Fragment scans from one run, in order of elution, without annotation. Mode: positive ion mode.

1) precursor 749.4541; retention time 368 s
749.450 1.000
747.473 0.433
746.973 0.507
738.965 0.039
359.294 0.042
291.232 0.039
247.206 0.041
177.111 0.043
133.086 0.085
89.060 0.091

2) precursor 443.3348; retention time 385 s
443.335 1.000
441.317 0.145
419.225 0.008
315.178 0.010
188.102 0.009
163.113 0.009
163.081 0.009
144.078 0.012
134.089 0.008
89.060 0.012

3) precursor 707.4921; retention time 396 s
707.492 1.000
704.546 0.012

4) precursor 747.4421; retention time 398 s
447.240 0.033
446.236 0.224
445.233 1.000
389.169 0.067
371.164 0.014
333.108 0.031
315.096 0.037
259.034 0.033
179.068 0.033
133.085 0.014

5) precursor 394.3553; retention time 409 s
378.330 0.200
377.326 1.000
196.128 0.040
195.122 0.402
177.111 0.042
151.102 0.021
133.087 0.147
113.134 0.026
89.060 0.162
85.102 0.046

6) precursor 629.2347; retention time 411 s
629.237 1.000
612.468 0.049
611.459 0.066
507.195 0.059
409.132 0.200
338.104 0.160
337.104 0.147
325.199 0.169
261.109 0.217
133.083 0.072

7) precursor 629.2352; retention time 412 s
629.235 1.000
611.478 0.042
507.197 0.046
410.122 0.034
409.124 0.137
337.100 0.049
325.202 0.089
311.256 0.033
261.108 0.096
177.112 0.035

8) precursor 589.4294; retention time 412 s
589.427 1.000
587.427 0.027
587.401 0.030
587.352 0.026
586.492 0.032
409.349 0.016
403.356 0.015
323.107 0.017
165.164 0.016
81.084 0.015

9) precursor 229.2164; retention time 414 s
229.218 1.000
209.186 0.088
199.909 0.079
187.182 0.072
125.132 0.072
125.099 0.070
111.080 0.068
109.101 0.086
89.057 0.106
83.047 0.104

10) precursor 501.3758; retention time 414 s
501.377 1.000
499.377 0.242
498.373 0.016
498.270 0.014
392.756 0.018
311.151 0.014
298.168 0.013
273.182 0.014
153.100 0.013
121.031 0.024

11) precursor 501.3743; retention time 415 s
501.375 1.000
499.376 0.191
499.323 0.033
498.299 0.010
490.868 0.012
438.425 0.011
433.261 0.010
310.900 0.010
241.141 0.010
133.084 0.012

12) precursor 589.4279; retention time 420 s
589.431 1.000
587.487 0.009
587.407 0.011
587.349 0.013
586.482 0.011
573.222 0.011
411.363 0.017
410.350 0.020
409.348 0.042
190.963 0.010

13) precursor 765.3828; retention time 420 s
763.466 0.095
762.494 0.042
761.580 0.048
480.281 0.037
452.274 0.313
451.269 1.000
338.108 0.061
338.071 0.037
337.107 0.358
227.118 0.047

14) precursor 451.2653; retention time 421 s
451.271 1.000
448.352 0.056
435.366 0.271
435.315 0.069
431.338 0.060
395.215 0.053
393.333 0.056
247.167 0.055
239.147 0.055
177.113 0.086

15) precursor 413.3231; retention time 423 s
413.324 1.000
411.365 0.114
411.305 0.028
411.250 0.009
395.359 0.018
272.212 0.009
185.133 0.009
175.146 0.011
125.131 0.010
109.101 0.010

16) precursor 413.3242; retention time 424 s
413.325 1.000
411.362 0.177
411.303 0.011
395.311 0.012
275.272 0.012
194.163 0.007
149.096 0.008
149.061 0.013
85.103 0.010
81.068 0.007

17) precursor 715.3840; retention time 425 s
616.423 0.034
615.419 0.045
402.269 0.038
401.265 0.106
401.220 0.020
375.876 0.010
339.107 0.028
338.109 0.167
337.105 1.000
337.043 0.012

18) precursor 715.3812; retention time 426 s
713.480 0.031
616.429 0.035
615.423 0.079
402.266 0.024
401.262 0.141
365.140 0.032
339.111 0.031
338.111 0.275
337.176 0.021
337.105 1.000

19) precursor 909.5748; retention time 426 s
909.579 1.000
907.545 0.138
905.612 0.081
905.549 0.091
863.565 0.128
365.133 0.051
341.305 0.054
265.145 0.085
149.060 0.078
87.044 0.051

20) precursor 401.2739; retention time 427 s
399.312 1.000
399.242 0.150
383.365 0.136
382.356 0.118
303.286 0.100
154.806 0.143
125.020 0.225
97.098 0.121
97.063 0.132
81.071 0.118

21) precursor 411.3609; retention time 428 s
411.366 1.000
409.306 0.079
393.362 0.148
278.222 0.073
270.227 0.081
243.205 0.084
161.129 0.099
150.062 0.073
135.117 0.095
133.101 0.073

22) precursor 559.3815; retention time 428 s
559.382 1.000
557.415 0.107
557.333 0.060
556.331 0.098
495.313 0.075
303.147 0.054
243.216 0.053
242.285 0.060
149.061 0.073
87.045 0.070

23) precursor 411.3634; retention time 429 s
411.366 1.000
393.356 0.264
380.857 0.121
337.295 0.085
165.130 0.136
161.096 0.148
159.109 0.104
157.103 0.082
152.080 0.082
149.055 0.150

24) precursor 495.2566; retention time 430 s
495.260 1.000
493.340 0.092
479.399 0.099
475.287 0.059
441.374 0.048
439.198 0.205
419.238 0.059
307.101 0.058
283.173 0.155
251.038 0.075

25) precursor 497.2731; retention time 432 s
497.274 1.000
495.339 0.084
495.311 0.060
495.254 0.215
442.200 0.074
441.210 0.139
385.148 0.047
365.205 0.038
142.946 0.037
85.096 0.036

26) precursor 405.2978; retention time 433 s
405.300 1.000
403.284 0.158
403.237 0.073
391.343 0.205
307.855 0.083
271.261 0.060
200.071 0.068
195.119 0.113
163.071 0.075
151.096 0.100

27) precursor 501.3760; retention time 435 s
501.375 1.000
499.374 0.411
498.362 0.036
498.314 0.022
498.267 0.053
443.203 0.020
233.151 0.019
197.763 0.022
156.077 0.020
142.947 0.042

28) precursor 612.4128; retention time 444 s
612.413 1.000
610.350 0.064
609.928 0.105
609.473 0.071
609.369 0.068
599.433 0.067
561.378 0.073
411.377 0.068
243.173 0.059
215.145 0.060

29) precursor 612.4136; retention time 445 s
612.417 1.000
610.375 0.079
609.353 0.141
568.120 0.070
407.334 0.078
273.184 0.075
242.103 0.070
215.142 0.076
186.120 0.072
117.090 0.252

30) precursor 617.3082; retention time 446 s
617.307 1.000
615.433 0.144
614.423 0.212
613.917 0.112
561.235 0.066
401.301 0.067
389.169 0.060
315.096 0.257
269.138 0.087
167.065 0.054

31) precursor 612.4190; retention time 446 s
612.416 1.000
610.447 0.039
609.929 0.060
609.367 0.051
609.296 0.040
608.879 0.057
365.135 0.050
319.196 0.040
215.151 0.082
175.133 0.067

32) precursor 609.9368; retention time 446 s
609.944 0.832
608.373 1.000
607.419 0.448
599.457 0.544
597.873 0.392
411.364 0.504
175.131 0.584
173.131 0.352
161.125 0.336
155.071 0.512

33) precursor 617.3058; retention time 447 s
617.307 1.000
615.425 0.151
614.411 0.113
613.423 0.125
599.421 0.073
561.242 0.066
389.168 0.107
337.109 0.104
315.093 0.095
269.132 0.082

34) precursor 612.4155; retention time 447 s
612.415 1.000
610.435 0.106
609.883 0.064
609.366 0.060
595.320 0.078
561.237 0.051
215.146 0.072
180.993 0.055
163.056 0.053
117.091 0.049

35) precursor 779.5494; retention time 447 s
779.550 1.000
777.450 0.058
776.477 0.105
775.979 0.051
775.471 0.142
590.387 0.058
337.092 0.084
257.188 0.047
171.120 0.047
133.091 0.050

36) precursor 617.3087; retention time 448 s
617.304 1.000
615.408 0.126
614.432 0.106
613.424 0.051
600.433 0.059
599.419 0.062
331.093 0.054
269.135 0.132
259.039 0.056
157.125 0.057

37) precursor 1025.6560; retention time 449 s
1025.657 1.000
1022.717 0.061
1022.637 0.058
1022.557 0.072
1021.723 0.174
600.893 0.046
552.319 0.051
551.312 0.086
471.031 0.049
419.308 0.080

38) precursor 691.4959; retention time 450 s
691.497 1.000
689.453 0.113
688.473 0.095
685.434 0.041
405.081 0.032
375.214 0.050
347.199 0.040
338.113 0.054
337.106 0.277
101.077 0.047

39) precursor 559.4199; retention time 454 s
559.415 1.000
557.380 0.077
553.863 0.051
553.357 0.097
375.103 0.040
372.096 0.043
266.148 0.046
225.050 0.039
224.055 0.040
119.051 0.037

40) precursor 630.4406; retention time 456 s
627.437 0.587
621.415 0.278
620.402 0.396
619.392 0.687
309.275 0.792
215.143 0.535
175.134 0.443
141.165 0.304
117.091 1.000
115.077 0.291

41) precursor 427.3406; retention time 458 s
427.342 1.000
425.320 0.035
336.318 0.029
325.031 0.030
313.307 0.040
291.170 0.028
189.132 0.036
147.117 0.039
133.104 0.035
95.048 0.031

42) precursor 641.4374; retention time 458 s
641.437 1.000
639.458 0.053
638.957 0.040
622.436 0.037
448.298 0.035
338.110 0.056
337.106 0.129
325.198 0.136
215.147 0.041
117.094 0.088

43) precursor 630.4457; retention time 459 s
620.385 0.274
619.904 0.531
619.405 0.636
533.357 0.337
389.251 0.306
233.170 0.267
186.127 0.518
175.134 0.441
117.090 1.000
81.031 0.504

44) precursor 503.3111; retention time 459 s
503.314 1.000
501.378 0.089
501.301 0.106
483.369 0.215
429.241 0.252
373.170 0.142
313.276 0.226
309.283 0.093
245.138 0.112
243.038 0.178

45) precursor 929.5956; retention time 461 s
929.598 1.000
927.627 0.090
926.647 0.086
925.641 0.099
577.390 0.142
534.370 0.079
533.362 0.151
489.345 0.094
455.160 0.109
243.126 0.075

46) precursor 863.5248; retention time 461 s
863.523 1.000
861.564 0.064
859.645 0.038
859.563 0.039
552.328 0.081
551.320 0.319
549.316 0.039
523.355 0.043
464.271 0.047
337.102 0.036

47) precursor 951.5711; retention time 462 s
951.580 1.000
949.484 0.024
577.387 0.026
533.377 0.034
437.240 0.025
357.266 0.027
337.109 0.033
313.236 0.026
301.101 0.026
205.102 0.032

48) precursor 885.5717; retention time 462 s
885.566 1.000
883.554 0.058
533.367 0.178
490.345 0.057
489.334 0.163
472.345 0.055
445.318 0.063
383.274 0.072
367.112 0.079
323.086 0.066

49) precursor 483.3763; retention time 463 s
483.377 1.000
481.359 0.150
481.266 0.011
480.546 0.018
227.129 0.021
189.107 0.014
171.101 0.019
149.133 0.011
125.096 0.027
107.089 0.012

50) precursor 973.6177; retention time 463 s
973.626 1.000
952.633 0.067
595.318 0.067
577.393 0.186
551.311 0.069
533.362 0.111
489.340 0.122
471.328 0.064
445.315 0.094
401.292 0.081

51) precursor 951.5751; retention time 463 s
951.579 1.000
591.361 0.024
577.413 0.023
551.323 0.037
487.346 0.023
483.375 0.023
459.210 0.029
401.287 0.027
301.214 0.031
141.165 0.023

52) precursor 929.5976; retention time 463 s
929.595 1.000
927.580 0.059
577.399 0.145
551.325 0.069
533.356 0.065
489.340 0.071
401.287 0.066
367.109 0.056
323.086 0.050
287.150 0.060

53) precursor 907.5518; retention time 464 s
907.548 1.000
904.618 0.045
725.548 0.024
566.339 0.028
489.342 0.035
446.325 0.026
445.311 0.031
401.286 0.027
357.258 0.026
238.292 0.024

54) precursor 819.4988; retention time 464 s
819.497 1.000
815.608 0.033
670.463 0.031
445.315 0.029
415.185 0.038
401.287 0.028
278.217 0.031
251.135 0.043
125.002 0.031
85.103 0.030

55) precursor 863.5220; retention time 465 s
863.522 1.000
861.604 0.029
861.566 0.036
860.556 0.026
859.584 0.030
552.325 0.047
551.313 0.125
523.323 0.029
489.339 0.025
89.062 0.027

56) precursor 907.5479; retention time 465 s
907.550 1.000
905.572 0.033
903.559 0.025
794.221 0.023
593.325 0.028
459.214 0.021
401.281 0.028
273.235 0.021
273.133 0.022
133.084 0.023

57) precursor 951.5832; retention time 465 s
951.579 1.000
949.569 0.020
609.321 0.026
489.337 0.019
455.847 0.022
327.693 0.022
264.913 0.019
178.098 0.030
151.112 0.020
133.084 0.019

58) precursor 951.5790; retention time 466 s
951.581 1.000
949.604 0.035
947.581 0.021
533.367 0.038
489.338 0.022
483.373 0.023
401.287 0.043
133.088 0.025
125.002 0.032
85.102 0.038

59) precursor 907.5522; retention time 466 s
907.551 1.000
905.598 0.045
904.666 0.028
595.328 0.035
594.326 0.064
593.339 0.035
449.332 0.035
389.972 0.025
358.265 0.028
357.266 0.051

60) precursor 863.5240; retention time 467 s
863.521 1.000
861.589 0.022
859.589 0.020
551.322 0.027
489.335 0.026
445.323 0.026
401.282 0.021
357.259 0.034
355.220 0.023
338.116 0.021

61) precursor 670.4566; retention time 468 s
670.455 1.000
668.520 0.145
667.984 0.081
667.512 0.267
659.967 0.108
365.135 0.115
311.290 0.062
244.141 0.061
215.150 0.069
81.031 0.090

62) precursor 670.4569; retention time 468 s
670.458 1.000
668.477 0.169
667.970 0.047
667.511 0.205
667.464 0.049
667.409 0.050
365.135 0.075
325.198 0.053
244.170 0.059
117.092 0.118

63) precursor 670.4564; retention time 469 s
670.457 1.000
668.492 0.094
667.982 0.062
667.514 0.134
667.445 0.043
325.207 0.052
215.149 0.048
175.130 0.068
117.091 0.131
81.033 0.034

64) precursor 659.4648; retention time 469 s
302.207 0.251
291.218 0.278
273.179 0.223
255.157 0.217
244.165 0.791
233.178 0.500
186.125 0.526
175.132 0.223
117.091 1.000
99.080 0.335

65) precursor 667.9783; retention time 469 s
667.974 0.288
666.440 0.280
665.434 1.000
665.373 0.183
659.458 0.182
357.266 0.314
326.204 0.187
244.167 0.166
215.145 0.156
175.133 0.176

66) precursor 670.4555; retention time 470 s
670.458 1.000
668.521 0.079
668.013 0.038
667.514 0.156
572.410 0.043
365.145 0.040
244.165 0.054
215.150 0.041
157.104 0.039
117.092 0.056

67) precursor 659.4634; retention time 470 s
621.411 0.315
563.371 0.386
389.258 0.359
273.188 0.339
244.164 0.437
233.175 0.562
215.146 0.939
186.123 0.542
175.134 0.539
117.091 1.000

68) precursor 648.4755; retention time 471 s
645.484 0.090
338.107 0.120
337.105 1.000
233.172 0.152
204.156 0.085
195.149 0.094
175.134 0.355
166.129 0.110
117.091 0.290
99.082 0.070

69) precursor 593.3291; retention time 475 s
593.327 1.000
591.404 0.412
590.418 0.165
590.363 0.162
421.356 0.213
411.367 0.126
311.318 0.140
310.315 0.190
188.097 0.129
133.087 0.188

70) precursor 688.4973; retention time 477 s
688.505 1.000
686.455 0.582
685.460 0.315
685.435 0.274
531.380 0.329
479.251 0.274
369.313 0.260
186.110 0.267
117.090 0.479
85.099 0.274

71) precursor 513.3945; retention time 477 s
513.389 1.000
511.392 0.406
453.376 0.340
451.361 0.173
393.358 0.173
263.200 0.300
203.181 0.529
201.159 0.161
191.182 0.507
189.161 0.260

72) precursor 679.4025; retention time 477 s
679.399 1.000
677.495 0.113
677.392 0.238
366.146 0.146
365.136 0.902
338.109 0.132
337.106 0.720
285.094 0.111
175.129 0.138
117.090 0.178

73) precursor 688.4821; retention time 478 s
688.490 0.345
685.501 0.248
479.263 0.571
415.188 0.261
244.175 0.305
233.177 0.350
186.124 0.695
175.131 0.607
135.116 0.292
117.091 1.000

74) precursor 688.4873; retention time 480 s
686.446 0.415
447.287 0.320
302.205 0.275
273.186 0.472
233.176 0.486
215.142 0.275
186.124 0.511
175.134 0.511
117.091 1.000
99.081 0.352

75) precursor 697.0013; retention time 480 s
696.997 1.000
694.539 0.324
585.421 0.248
311.294 0.291
273.187 0.548
270.713 0.238
233.173 0.433
215.149 0.310
175.134 0.386
117.091 0.919

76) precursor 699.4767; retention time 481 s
699.476 1.000
697.503 0.128
697.001 0.187
688.982 0.046
331.228 0.045
273.184 0.083
244.168 0.078
215.142 0.039
186.123 0.043
117.090 0.112

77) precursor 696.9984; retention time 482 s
697.001 1.000
693.481 0.244
688.997 0.211
688.488 0.242
619.405 0.180
505.336 0.373
447.302 0.275
244.168 0.180
175.135 0.270
117.090 0.547

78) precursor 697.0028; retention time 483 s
696.995 1.000
693.401 0.218
688.479 0.224
447.294 0.477
311.295 0.276
233.176 0.331
215.147 0.325
175.132 0.386
117.090 0.532
87.042 0.299

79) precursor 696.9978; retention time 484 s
697.005 0.640
695.450 0.405
505.329 0.320
389.248 0.604
331.235 0.387
273.190 0.507
244.167 0.564
186.127 0.569
175.130 0.396
117.091 1.000

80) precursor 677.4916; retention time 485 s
365.134 1.000
337.104 0.399
233.180 0.240
204.150 0.234
195.159 0.295
175.135 0.408
166.128 0.287
117.089 0.446
108.087 0.366
87.043 0.270

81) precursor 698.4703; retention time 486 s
698.471 1.000
696.639 0.126
696.519 0.164
695.492 0.128
688.986 0.153
563.380 0.219
447.292 0.157
360.252 0.155
331.227 0.139
157.101 0.130

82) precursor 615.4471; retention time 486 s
615.439 1.000
613.480 0.312
613.413 0.259
525.400 0.117
397.383 0.241
329.237 0.117
290.164 0.114
287.155 0.136
224.068 0.117
195.063 0.127

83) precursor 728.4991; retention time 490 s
728.498 1.000
726.527 0.161
726.019 0.082
725.519 0.058
724.599 0.078
447.296 0.048
273.186 0.049
215.145 0.086
175.136 0.132
117.091 0.133

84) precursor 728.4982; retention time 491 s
728.500 1.000
726.542 0.108
726.021 0.156
725.488 0.076
724.980 0.057
724.610 0.059
273.187 0.046
233.174 0.062
175.131 0.174
117.092 0.110

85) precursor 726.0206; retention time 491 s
726.016 0.884
724.471 0.639
723.599 0.520
723.484 0.615
723.394 0.827
717.506 0.307
233.175 0.364
175.134 0.358
117.091 1.000
115.077 0.295

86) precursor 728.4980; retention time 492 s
728.498 1.000
726.528 0.134
726.022 0.105
725.484 0.065
724.972 0.057
718.009 0.047
717.512 0.050
244.168 0.063
175.134 0.051
117.090 0.112

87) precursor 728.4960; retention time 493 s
728.499 1.000
726.522 0.093
726.020 0.150
724.962 0.048
679.453 0.035
273.188 0.057
244.165 0.046
215.148 0.038
175.135 0.054
117.089 0.059

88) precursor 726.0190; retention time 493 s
726.019 1.000
724.469 0.415
724.394 0.222
723.592 0.222
723.483 0.373
244.167 0.529
215.144 0.285
186.124 0.242
175.133 0.547
117.091 0.449

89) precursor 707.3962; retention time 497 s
707.397 1.000
705.432 0.075
651.340 0.082
366.138 0.058
365.135 0.145
262.199 0.096
233.174 0.118
157.121 0.056
117.090 0.103
101.094 0.055

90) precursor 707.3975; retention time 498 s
707.399 1.000
651.327 0.069
365.140 0.152
357.269 0.063
337.104 0.062
333.032 0.056
291.216 0.095
233.175 0.085
137.114 0.061
117.089 0.133

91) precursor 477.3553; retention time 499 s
477.357 1.000
474.369 0.037
443.392 0.073
324.217 0.035
289.988 0.035
217.110 0.041
203.178 0.035
143.105 0.048
124.088 0.039
123.119 0.075

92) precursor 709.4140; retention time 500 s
709.413 1.000
707.480 0.066
707.400 0.323
654.354 0.023
653.357 0.045
579.288 0.032
365.136 0.086
337.100 0.042
117.091 0.053
87.046 0.022

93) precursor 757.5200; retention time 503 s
757.521 1.000
755.548 0.151
755.037 0.153
621.424 0.028
505.338 0.022
365.137 0.026
244.168 0.024
186.124 0.029
175.132 0.039
117.091 0.052

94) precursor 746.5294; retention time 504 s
744.841 0.365
505.342 0.363
447.295 0.460
273.187 0.355
244.167 0.583
215.146 0.643
186.126 0.606
175.133 0.616
117.091 1.000
101.096 0.395

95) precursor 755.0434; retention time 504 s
755.045 1.000
737.520 0.205
622.420 0.171
621.415 0.177
505.338 0.199
389.252 0.225
244.162 0.171
233.174 0.157
175.132 0.239
117.090 0.542

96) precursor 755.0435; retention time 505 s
755.044 1.000
621.423 0.266
505.334 0.262
389.253 0.391
331.226 0.225
233.178 0.230
215.145 0.216
186.127 0.247
175.134 0.500
117.090 0.336

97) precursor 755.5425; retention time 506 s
755.543 1.000
754.029 0.272
621.417 0.165
563.377 0.205
331.228 0.184
273.186 0.254
244.166 0.155
215.147 0.265
175.134 0.257
117.090 0.317

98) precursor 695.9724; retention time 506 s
695.972 1.000
694.009 0.131
693.497 0.231
692.470 0.120
675.959 0.136
439.275 0.120
229.142 0.164
203.129 0.127
175.132 0.151
87.043 0.600

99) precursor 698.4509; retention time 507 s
698.453 1.000
696.477 0.185
695.977 0.255
695.522 0.029
675.441 0.044
551.291 0.032
229.145 0.072
227.122 0.031
203.127 0.043
87.045 0.156

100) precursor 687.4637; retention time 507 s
685.465 0.241
261.171 0.151
258.155 0.211
229.140 0.184
203.125 0.401
200.125 0.286
175.132 0.196
145.085 0.208
87.044 1.000
81.033 0.205

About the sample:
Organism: Homo sapiens
Acquired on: maXis
Material: feces
Title: Danone fermentation study
